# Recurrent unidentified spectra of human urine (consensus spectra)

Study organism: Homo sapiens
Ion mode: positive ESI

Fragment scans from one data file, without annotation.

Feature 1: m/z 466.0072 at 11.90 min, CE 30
121.0263/10, 172.0351/14, 173.0433/6, 192.9969/3, 218.0410/3, 244.9736/2, 259.0841/3, 271.9605/70, 272.9640/4, 288.9633/3, 289.9712/22, 300.9872/100, 301.9927/11, 345.9849/12, 346.9857/12, 362.9796/4, 364.9959/38, 375.0032/12, 377.0190/7, 383.0071/8, 390.9742/6, 402.9983/11, 420.0008/9, 421.0088/65, 422.0121/8, 423.0187/3, 447.9959/3, 448.9969/6.

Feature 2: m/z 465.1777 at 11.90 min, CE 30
74.9215/4, 120.0806/5, 172.9906/4, 174.9881/8, 178.2263/5, 191.0012/4, 192.9989/22, 220.1079/7, 235.1550/5, 241.0749/6, 257.0468/4, 259.0856/6, 263.0570/87, 263.1514/4, 266.1635/4, 269.0568/6, 271.1449/26, 281.0675/51, 289.1046/10, 297.0875/4, 302.0115/4, 330.9631/4, 377.1245/9, 423.3701/4, 429.1143/4, 429.1535/4, 447.1688/20, 465.1779/100.

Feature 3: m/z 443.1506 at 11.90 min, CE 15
267.0860/1, 267.1213/1, 423.1445/1, 443.1504/100.

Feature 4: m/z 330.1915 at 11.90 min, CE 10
271.1178/1, 274.0389/1, 330.1914/100.

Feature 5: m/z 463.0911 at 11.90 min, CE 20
287.0585/100.

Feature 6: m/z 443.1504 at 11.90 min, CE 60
62.9819/5, 107.0080/6, 118.9715/3, 121.0236/3, 131.0081/5, 149.0184/2, 151.0343/9, 165.0498/4, 193.0447/4, 195.0605/11, 209.0761/5, 221.0760/2, 229.1046/3, 239.0868/8, 243.1203/3, 253.1021/2, 273.1310/4, 283.1130/5, 287.1465/3, 317.1572/15, 345.1520/11, 385.1446/100.

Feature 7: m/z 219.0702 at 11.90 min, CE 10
168.0544/2, 177.9673/1, 181.0623/2, 190.0675/7, 196.0677/1, 203.1101/2, 219.0703/100.

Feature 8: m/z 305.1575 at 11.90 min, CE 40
56.9648/1, 84.9598/1, 120.0809/1, 130.0652/1, 139.0391/1, 305.1574/100.

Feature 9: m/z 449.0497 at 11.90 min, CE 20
206.0114/28, 232.9598/4, 234.0063/9, 250.0013/7, 250.9698/11, 252.0168/9, 256.0272/6, 274.0246/4, 277.9960/16, 284.0219/9, 292.0118/100, 304.0118/38, 305.9911/6, 316.0121/5, 320.0068/19, 322.0221/4, 330.0290/7, 332.0068/16, 346.0224/9, 348.0023/7, 350.0176/13, 362.0176/12, 364.0331/6, 378.0122/10, 390.0125/7, 408.0232/96, 408.0519/8, 426.0343/11.

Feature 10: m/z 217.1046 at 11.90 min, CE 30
55.9342/2, 56.9647/4, 72.0806/3, 84.0807/4, 85.0282/2, 91.0540/3, 96.9609/5, 114.9714/12, 121.0282/3, 132.9818/2, 135.9451/2, 143.0854/2, 157.1011/3, 157.9911/2, 165.9713/5, 169.0171/3, 176.0019/14, 176.9718/7, 183.9817/3, 193.9900/11, 194.0124/21, 194.9739/61, 194.9954/2, 195.0157/2, 200.1280/3, 212.0228/2, 212.9845/10, 217.1049/100.

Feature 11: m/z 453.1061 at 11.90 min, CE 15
351.0709/1, 393.0861/2, 395.1013/1, 409.1111/1, 425.0761/1, 453.1056/100.

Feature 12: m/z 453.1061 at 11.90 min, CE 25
205.0156/1, 218.9950/3, 219.0314/1, 249.0419/2, 263.0216/4, 263.0578/1, 269.0329/1, 277.0731/1, 277.1054/1, 277.1416/1, 289.0368/1, 293.0685/2, 295.0854/1, 307.0477/3, 307.0834/1, 319.0854/3, 333.0635/1, 337.0948/1, 351.0737/5, 351.1104/3, 393.0855/1, 395.1002/33, 407.0653/1, 409.1152/3, 425.0764/1, 453.1058/100.
